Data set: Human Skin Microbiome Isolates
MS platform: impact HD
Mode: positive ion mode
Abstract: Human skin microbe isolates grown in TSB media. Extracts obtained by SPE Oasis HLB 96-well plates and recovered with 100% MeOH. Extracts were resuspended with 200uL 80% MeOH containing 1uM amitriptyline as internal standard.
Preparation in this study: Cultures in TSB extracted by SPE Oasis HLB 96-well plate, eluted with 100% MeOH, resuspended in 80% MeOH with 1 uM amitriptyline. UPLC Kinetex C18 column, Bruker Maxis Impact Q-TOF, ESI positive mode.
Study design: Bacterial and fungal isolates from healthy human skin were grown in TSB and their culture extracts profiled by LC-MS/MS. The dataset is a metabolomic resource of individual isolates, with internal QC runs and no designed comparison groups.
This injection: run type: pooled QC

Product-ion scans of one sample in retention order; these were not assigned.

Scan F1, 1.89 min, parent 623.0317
peak_mz:
540.004 623.031 477.985 558.014 475.989 393.963 455.982 413.969 415.966 331.943 541.005 351.950 457.979 289.931 353.946 287.933 290.914 329.945 478.985 395.960
Relative:
100 98 37 31 21 20 19 14 13 11 9 9 6 6 5 5 4 4 4 4

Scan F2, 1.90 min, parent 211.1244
peak_mz:
154.047 138.100 211.124 70.026 98.027 114.061 183.126 155.127 122.993 134.993 130.973 116.981 86.062 148.983 92.986 110.029 104.982 137.042 127.058 71.030 72.006 139.104 150.943 153.042 166.097 194.096 112.957 126.051 72.039 78.958 69.032 132.977 81.035 111.998 138.026 153.006
Relative:
100 97 69 49 43 36 32 26 25 17 15 14 11 11 11 10 10 9 9 8 7 7 6 6 6 6 6 6 5 5 5 5 5 5 5 5

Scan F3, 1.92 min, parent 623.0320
peak_mz:
540.004 623.032 477.985 558.014 393.962 475.989 455.981 413.970 331.943 415.966 351.951 541.005 457.978 289.929 291.925 373.956 269.922 290.913 478.985 353.946 287.934 395.959
Relative:
100 94 35 32 22 21 19 14 13 11 10 9 7 6 4 4 4 4 4 4 4 4

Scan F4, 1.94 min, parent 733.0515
peak_mz:
644.011 622.029 377.007 148.986 130.973 115.006 645.015 386.014 623.036 166.999 602.018 397.024 641.006 376.702
Relative:
100 65 38 22 21 10 9 9 8 8 7 4 4 2

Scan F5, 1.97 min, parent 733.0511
peak_mz:
644.010 622.030 377.006 130.973 148.986 623.032 645.013 386.011 602.018 115.005 167.000 641.000 149.989 377.999 697.990 677.982 98.941
Relative:
100 75 30 30 21 15 11 8 8 7 7 3 3 2 2 2 2

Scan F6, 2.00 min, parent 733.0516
peak_mz:
644.011 622.030 377.009 130.973 148.986 645.014 623.035 167.000 386.015 602.024 115.004 397.016 641.006 223.031 697.996 677.983
Relative:
100 69 30 27 17 13 10 10 9 8 5 4 4 4 3 2

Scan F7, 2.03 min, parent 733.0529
peak_mz:
644.011 622.028 377.007 130.973 148.987 623.031 645.013 166.999 602.021 386.015 397.019 115.005 624.031 640.995 697.994 223.030 657.990 641.511
Relative:
100 86 41 31 27 11 11 10 9 8 5 5 4 4 3 3 2 2

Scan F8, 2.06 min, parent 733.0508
peak_mz:
644.012 622.028 377.009 130.972 148.986 386.015 645.015 166.999 623.029 115.006 602.024 397.024 641.006 378.010 624.050 697.994 376.694 223.033 677.981 679.977
Relative:
100 90 44 39 28 18 16 14 12 10 9 5 4 3 3 3 2 2 2 2

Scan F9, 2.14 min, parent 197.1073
peak_mz:
154.048 124.083 98.027 70.026 197.107 169.110 98.943 100.041 153.039 132.930 141.111 150.943 137.044 134.967 124.988 72.043 180.080 155.003 116.955 195.092 111.995 136.990 106.978 155.049 140.995 142.927 72.897 126.047 99.029 112.962 148.986 104.971 83.979 86.940 98.970 177.009
Relative:
100 46 39 38 29 22 21 19 18 17 16 15 12 12 10 9 9 8 8 8 8 7 6 6 5 5 5 5 4 4 4 4 4 4 3 3

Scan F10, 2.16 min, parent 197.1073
peak_mz:
154.048 124.082 197.106 70.026 169.109 98.025 153.039 141.111 100.042 132.930 98.942 150.943 72.041 146.998 98.970 137.044 155.051 180.079 72.899 116.955 155.950 126.052 169.074 106.975 148.984 136.991 142.928 124.991 111.994 100.910 158.995 134.968
Relative:
100 57 42 40 29 28 17 17 14 14 11 10 9 8 7 7 6 6 6 6 6 6 6 6 5 5 5 4 4 4 4 3

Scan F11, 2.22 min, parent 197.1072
peak_mz:
154.048 124.082 70.027 197.107 169.109 98.027 98.942 132.930 153.041 141.109 124.989 72.043 150.942 136.992 100.044 116.955 180.078 142.926 126.050 146.997 152.078 137.044 155.051 148.992 106.978 134.971 111.953 83.979 169.076 72.899 111.994 138.028
Relative:
100 47 47 36 36 28 22 20 19 18 16 15 11 10 9 8 8 8 7 6 6 5 5 5 4 4 4 4 4 4 4 4

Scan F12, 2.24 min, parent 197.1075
peak_mz:
154.048 124.083 70.027 197.107 169.111 98.027 153.040 141.112 150.942 98.941 132.930 100.043 180.079 116.954 72.043 72.899 142.925 124.989 155.053 71.030 155.002 148.987 136.992 106.976 158.995 127.057 134.971 152.082 165.010 111.953 130.974 173.962
Relative:
100 45 43 40 31 26 21 19 17 15 14 11 9 9 8 7 7 7 7 5 5 5 4 4 4 4 4 4 4 3 3 3

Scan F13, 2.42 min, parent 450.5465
peak_mz:
130.973 205.017 148.985 223.031 187.004 166.997 112.958 191.001 377.012 225.031
Relative:
100 66 51 48 47 17 11 9 9 9

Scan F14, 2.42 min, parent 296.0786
peak_mz:
296.079 268.046 236.053 268.079 168.055 237.057 177.969 200.049 269.053 151.951 132.928 228.083 208.015 226.033 240.048 130.972 191.949 98.943
Relative:
100 35 34 8 7 7 7 6 5 5 4 4 4 4 3 3 3 3

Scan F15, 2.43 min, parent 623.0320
peak_mz:
540.003 623.031 477.985 558.015 393.962 475.989 455.982 413.970 415.966 331.942 541.006 351.951 289.930 457.979 290.913 373.955 125.962 269.922 333.940 329.948 291.925 478.982 287.934 395.959 353.945 411.974 311.936
Relative:
100 83 39 31 25 22 22 15 13 11 10 9 7 7 6 6 5 5 5 4 4 4 4 4 4 4 4

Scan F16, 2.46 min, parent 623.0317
peak_mz:
540.004 623.032 477.985 558.014 393.963 475.989 455.983 415.966 413.970 331.942 351.950 541.007 289.929 457.978 290.914 329.947 269.922 353.946 287.934 395.960 291.925 333.939 373.955 478.982
Relative:
100 92 41 34 24 22 21 15 15 12 10 9 7 6 6 5 5 5 5 5 4 4 4 4

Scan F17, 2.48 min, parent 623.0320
peak_mz:
540.004 623.031 477.985 558.015 393.963 475.989 455.983 413.970 415.966 331.944 541.006 351.950 289.930 457.978 353.946 269.922 290.915 287.934 329.948 373.956 291.926 478.983 125.962 333.939
Relative:
100 91 38 33 23 23 20 16 14 12 10 9 8 6 5 5 5 5 4 4 4 4 4 4

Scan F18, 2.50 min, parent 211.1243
peak_mz:
154.049 211.125 138.100 70.027 98.027 183.126 114.061 155.128 86.061 122.993 104.979 166.099 134.994 130.973 148.986 194.095 83.978 92.986 110.027 72.006 112.960 197.105 153.040 155.052 125.043 127.057 132.977 126.051 130.999 137.011 114.965 71.028 196.035 139.101 184.057 86.025
Relative:
100 83 71 52 50 37 34 21 20 19 14 14 13 11 9 9 9 9 8 8 7 7 7 7 5 5 5 5 5 5 4 4 4 4 4 4

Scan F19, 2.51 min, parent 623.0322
peak_mz:
540.004 623.032 477.985 558.015 475.989 393.963 455.982 413.971 415.966 331.942 541.008 351.950 457.980 289.930 353.947 373.957 291.925 290.914 269.923 311.937 395.959 125.963 478.982 329.947
Relative:
100 84 37 31 23 22 19 15 14 12 9 8 7 6 5 5 4 4 4 4 4 4 4 3

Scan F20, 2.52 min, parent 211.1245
peak_mz:
154.048 138.100 211.124 70.026 98.026 114.061 183.126 86.061 153.041 155.129 127.058 122.994 104.981 134.995 72.006 111.997 166.099 130.971 155.056 132.979 194.095 116.983 98.943 137.009 148.987 197.109 97.031 173.014 169.108 161.016
Relative:
100 66 66 46 37 31 28 26 22 18 15 14 13 10 10 9 9 8 8 6 6 6 5 5 5 5 5 4 4 4

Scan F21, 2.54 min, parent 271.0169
peak_mz:
108.013 155.986 92.015 115.997 110.028 64.999 109.016 156.988 80.013 157.982 93.019
Relative:
100 67 48 12 8 4 4 3 3 3 2

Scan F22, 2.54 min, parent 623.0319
peak_mz:
540.003 623.031 477.985 558.015 475.989 393.963 455.982 413.970 415.966 331.943 541.006 351.950 289.930 457.980 353.946 269.922 125.962 290.913 373.957 287.934 395.960
Relative:
100 95 38 34 23 21 18 15 15 13 9 9 6 5 4 4 4 4 4 4 4

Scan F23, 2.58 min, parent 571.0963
peak_mz:
301.060 293.000 302.062 279.076 303.057 363.002 344.990 226.007 204.024 294.003 294.996
Relative:
100 18 18 8 6 4 3 3 3 2 2

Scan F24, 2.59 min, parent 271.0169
peak_mz:
108.012 155.986 92.015 115.997 110.028 65.000 109.016 156.989 93.018 80.013
Relative:
100 60 49 12 7 5 4 3 3 2

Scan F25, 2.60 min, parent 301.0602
peak_mz:
301.060 145.032 155.986 207.998 206.971 108.011 279.075 148.983 144.932 92.018 272.085 204.021 164.959
Relative:
100 21 9 8 7 6 6 6 6 5 5 5 5

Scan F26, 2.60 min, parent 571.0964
peak_mz:
301.060 302.062 293.000 279.077 303.057 363.002 204.023 344.990 155.986 124.058 294.000 308.967 226.009
Relative:
100 18 15 12 6 5 4 4 3 3 2 2 2

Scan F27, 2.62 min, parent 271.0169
peak_mz:
108.012 155.986 92.015 115.997 110.028 109.016 64.999 156.989 80.013
Relative:
100 62 52 13 7 5 5 3 3

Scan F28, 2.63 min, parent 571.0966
peak_mz:
301.060 302.063 293.000 279.077 303.057 363.002 294.001 344.991 204.023 155.986
Relative:
100 17 15 7 5 3 3 2 2 2

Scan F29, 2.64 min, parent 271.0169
peak_mz:
108.012 155.986 92.015 115.997 110.028 64.999 109.015 156.988 80.012 93.018
Relative:
100 59 52 14 9 4 4 3 3 2

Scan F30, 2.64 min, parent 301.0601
peak_mz:
301.060 145.035 155.987 148.986 150.944 130.972 164.959 146.944 279.076 108.013 209.041 124.057 207.990 160.011 115.996 206.975
Relative:
100 21 15 15 10 8 8 8 8 8 7 7 7 6 6 5

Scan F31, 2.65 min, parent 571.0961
peak_mz:
301.060 302.064 279.076 293.002 303.056 363.003 344.987 204.024 326.979 295.102 146.043 155.986 371.064 401.018 308.964 226.005
Relative:
100 21 12 11 7 5 5 4 3 3 3 2 2 2 2 2

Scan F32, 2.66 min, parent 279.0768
peak_mz:
124.057 108.012 204.023 155.986 92.015 186.011 213.094 122.041 279.076 95.026 125.060 110.028 125.042 107.028 93.021 123.049 109.016 64.999 206.019 156.989 205.026
Relative:
100 69 45 36 31 23 18 10 7 6 6 5 4 4 3 3 3 2 2 2 2

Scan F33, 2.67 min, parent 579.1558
peak_mz:
301.060 302.063 226.008 129.072 130.973 303.062 363.002 120.054 335.032
Relative:
100 24 12 6 5 5 5 5 4

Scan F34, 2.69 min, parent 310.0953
peak_mz:
238.069 282.062 310.095 210.034 210.071 239.073 182.038 283.065 130.973 211.038 236.052 148.987 98.941 211.075
Relative:
100 58 54 33 21 15 14 7 4 4 4 3 3 3

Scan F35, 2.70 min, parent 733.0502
peak_mz:
622.029 644.012 377.006 130.973 148.986 166.998 623.032 602.023 386.016 115.005 397.022 640.998 645.010 223.028 697.991 376.701 134.968 112.958 679.981 258.114
Relative:
100 92 65 40 30 21 15 13 12 10 8 7 7 3 3 3 3 2 2 2

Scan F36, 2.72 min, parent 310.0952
peak_mz:
238.069 282.062 310.095 210.036 210.071 182.037 239.073 283.066 211.076 211.036 211.126 130.972 167.000
Relative:
100 76 57 32 28 15 12 5 4 3 3 2 2

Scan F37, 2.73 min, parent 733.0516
peak_mz:
644.010 622.030 377.009 148.986 130.973 623.030 645.011 602.025 386.013 166.999 397.022 115.006 697.996 640.996 624.034 112.960 378.013 423.967 677.989 134.968
Relative:
100 93 56 33 30 15 12 12 11 10 8 7 5 4 4 3 3 2 2 2

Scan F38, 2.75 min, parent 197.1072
peak_mz:
154.048 124.083 70.026 169.108 98.026 197.106 132.931 141.111 100.042 150.942 124.988 155.049 153.041 72.041 136.991 98.943 111.997 118.978 137.045 111.954 146.997 134.969 180.076 72.898 125.082 106.977 141.001 126.050 114.915 148.984 127.053
Relative:
100 67 60 54 44 40 25 22 20 20 18 17 17 16 10 9 8 7 6 6 6 5 5 5 5 5 5 5 5 5 4

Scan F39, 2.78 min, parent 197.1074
peak_mz:
154.048 124.082 70.026 197.107 98.027 169.110 150.944 141.112 153.039 132.930 116.955 111.995 100.043 72.042 155.051 106.977 126.051 130.971 124.991 98.942 125.043 134.970 97.044 137.044 136.084 180.079 114.024 120.979 126.016 110.032 136.991 142.928 109.056
Relative:
100 45 35 34 26 23 16 15 13 11 10 9 8 7 7 6 6 6 6 6 6 5 5 4 4 4 3 3 3 3 3 3 3

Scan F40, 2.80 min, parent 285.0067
peak_mz:
108.012 155.986 92.015 129.988 109.016 110.028 64.999 156.988 130.973 80.013 131.985 157.982 93.018
Relative:
100 77 49 10 6 6 4 4 3 3 3 3 3
